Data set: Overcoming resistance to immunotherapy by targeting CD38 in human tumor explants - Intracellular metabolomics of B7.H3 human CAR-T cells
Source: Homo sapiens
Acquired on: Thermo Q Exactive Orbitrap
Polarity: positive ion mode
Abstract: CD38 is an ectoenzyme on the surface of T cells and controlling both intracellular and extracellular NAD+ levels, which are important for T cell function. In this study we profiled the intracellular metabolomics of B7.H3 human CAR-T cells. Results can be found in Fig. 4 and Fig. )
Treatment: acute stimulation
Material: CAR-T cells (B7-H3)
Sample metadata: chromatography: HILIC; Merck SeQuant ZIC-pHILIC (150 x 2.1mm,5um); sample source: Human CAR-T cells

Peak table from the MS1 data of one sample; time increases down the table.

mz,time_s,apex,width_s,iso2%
195.003,606,4.9e5,10,-
277.103,606,3.7e5,46,-
216.985,606,3.4e5,9,-
295.114,608,7.9e5,42,-
277.151,609,3.7e5,10,-
176.082,609,3.5e5,15,-
201.087,609,2.9e5,51,-
186.124,609,2.9e5,17,-
170.118,610,3.4e5,465,-
229.082,610,2.9e5,17,-
104.071,611,2.8e6,12,-
250.093,611,9.8e5,19,-
511.098,611,6.7e5,12,-
236.124,611,5.6e5,17,-
146.093,611,5.5e5,46,-
310.114,611,5.3e5,12,-
112.051,611,4.9e5,17,-
378.071,611,4.0e5,13,-
116.082,611,3.9e5,29,-
301.053,611,3.5e5,9,-
250.119,611,2.9e5,54,-
169.097,612,6.4e5,20,-
593.089,612,3.6e5,8,-
166.081,613,6.9e5,21,-
166.064,614,2.2e6,13,-
302.099,614,1.5e6,20,-
210.035,614,1.2e6,16,-
166.077,614,1.1e6,22,-
292.027,614,6.6e5,19,-
281.098,614,3.6e5,13,-
276.119,616,1.2e6,13,-
199.072,616,7.9e5,26,-
166.128,616,5.8e5,21,-
361.103,616,5.1e5,9,-
170.093,616,2.9e5,45,-
383.085,617,7.7e5,9,-
146.981,617,7.3e5,249,-
272.136,617,3.3e5,16,-
171.124,617,3.1e5,23,-
270.045,618,2.5e6,19,-
188.053,618,1.8e6,12,-
114.066,618,9.6e5,12,-
244.049,618,8.2e5,14,-
204.087,618,7.4e5,16,-
630.072,618,6.8e5,13,-
212.044,618,5.9e5,10,-
269.049,618,5.8e5,21,-
192.068,618,5.4e5,15,-
339.121,618,5.1e5,10,-
132.077,618,4.3e5,14,-
348.022,618,4.0e5,17,-
274.140,618,3.9e5,14,-
773.153,618,3.3e5,9,-
615.154,618,3.0e5,10,-
324.059,618,2.9e5,12,-
608.090,619,1.8e6,13,-
167.068,619,1.1e6,19,-
205.082,619,7.3e5,13,-
138.055,619,4.7e5,16,-
198.040,620,4.2e5,14,-
74.097,621,6.8e5,492,-
245.113,621,4.9e5,13,-
104.071,623,2.9e6,6,-
160.108,623,1.3e6,39,-
320.109,623,9.7e5,16,-
190.119,623,9.1e5,15,-
166.013,623,4.1e5,22,-
303.083,625,1.5e6,16,-
245.077,625,3.4e5,37,-
451.008,626,2.9e5,21,-
244.093,627,1.3e6,15,-
386.120,627,7.5e5,13,-
191.067,628,1.4e6,14,-
262.104,628,8.6e5,27,-
255.009,628,8.6e5,22,-
289.067,628,5.3e5,10,-
212.056,628,4.6e5,15,-
360.102,628,4.1e5,19,-
351.044,630,9.8e5,9,-
192.051,630,9.8e5,14,-
329.062,630,8.4e5,12,-
174.998,630,5.4e5,23,-
258.061,630,5.0e5,16,-
173.056,630,4.8e5,19,-
174.040,630,3.9e5,16,-
257.077,630,3.8e5,15,-
156.988,630,3.4e5,26,-
177.051,630,3.2e5,9,-
213.048,630,3.1e5,14,-
200.056,630,3.0e5,29,-
272.088,630,2.9e5,28,-
338.120,631,2.6e6,16,-
285.072,631,1.5e6,9,-
210.061,631,1.3e6,14,-
137.071,631,7.2e5,28,-
292.114,631,5.1e5,21,-
155.045,631,4.4e5,14,-
216.098,631,4.4e5,27,-
255.109,631,4.3e5,20,-
236.998,631,3.9e5,28,-
428.085,632,6.6e5,5,-
109.076,632,5.4e5,26,-
236.077,632,3.5e5,20,-
232.082,632,3.4e5,30,-
226.083,632,3.2e5,23,-
296.098,633,4.0e5,26,-
235.093,633,3.9e5,13,-
142.123,633,3.3e5,518,-
275.088,634,2.1e6,20,-
271.028,634,1.6e6,10,-
251.041,634,1.5e6,10,-
248.042,634,8.6e5,10,-
263.013,634,7.5e5,12,-
278.087,634,5.3e5,17,-
233.027,634,4.5e5,12,-
287.001,634,3.3e5,12,-
144.982,635,1.7e6,234,-
228.098,635,1.2e6,27,-
291.083,635,4.8e5,13,-
164.056,635,3.3e5,12,-
248.088,635,3.2e5,26,-
250.045,635,3.1e5,9,-
142.027,636,2.2e6,13,-
127.050,636,1.4e6,17,-
164.009,639,5.9e5,13,-
171.040,640,5.3e5,13,-
314.109,641,2.8e6,13,4
221.077,641,4.5e5,12,-
338.077,641,3.6e5,12,-
201.051,641,3.5e5,10,-
265.130,642,2.9e5,58,-
207.062,643,3.1e6,13,-
284.136,643,4.3e5,13,-
260.197,646,3.1e6,15,-
146.045,646,6.7e5,11,-
195.041,646,3.2e5,12,-
294.130,646,3.1e5,21,-
218.004,646,2.9e5,9,-
145.061,647,8.4e5,9,-
161.056,647,4.7e5,12,-
230.134,647,2.9e5,12,-
335.074,648,6.8e5,11,-
273.072,648,4.3e5,16,-
142.948,649,3.0e5,21,-
364.099,652,8.3e5,20,-
230.027,652,3.6e5,13,-
339.104,653,1.7e6,19,-
291.130,653,4.0e5,24,-
711.938,653,3.7e5,13,-
347.073,654,2.5e6,12,-
369.055,654,1.5e6,11,-
618.075,654,1.4e6,27,-
236.124,654,5.9e5,16,-
346.089,654,5.6e5,27,-
203.053,654,5.5e5,12,-
710.037,654,4.1e5,11,-
529.989,655,9.1e5,14,-
293.098,655,7.7e5,19,-
205.155,655,4.0e5,14,-
143.082,655,3.6e5,56,-
289.067,655,3.4e5,9,-
319.077,655,3.0e5,13,-
617.824,656,1.1e6,29,-
567.971,656,3.4e5,15,-
529.971,657,2.4e6,15,17
571.000,657,1.3e6,18,19
617.949,657,1.3e6,30,-
705.941,657,6.3e5,28,-
560.926,657,4.0e5,17,-
706.513,657,3.9e5,22,-
766.624,657,3.5e5,17,-
551.955,657,3.0e5,15,-
318.094,659,9.3e5,14,-
447.068,659,8.6e5,11,-
447.137,659,3.5e5,24,-
601.953,659,3.2e5,15,-
706.657,659,3.0e5,20,-
706.227,660,8.3e5,31,-
324.059,660,4.2e5,13,-
212.103,661,4.4e5,17,-
712.008,661,3.0e5,31,-
766.778,662,3.9e5,8,-
618.450,662,3.4e5,31,-
348.070,663,1.2e6,35,-
618.200,663,1.0e6,29,-
706.084,663,7.8e5,33,-
202.119,663,5.4e5,45,-
441.147,663,3.5e5,10,-
201.135,663,3.1e5,31,-
830.427,663,2.9e5,10,-
706.371,664,6.7e5,28,-
288.083,664,5.5e5,19,-
295.114,664,5.4e5,23,-
319.162,664,3.4e5,19,-
340.088,666,1.5e6,23,-
617.699,666,4.3e5,31,-
261.072,667,1.2e6,13,7
229.046,667,8.0e5,9,-
618.325,668,7.0e5,24,-
228.051,668,3.3e5,12,-
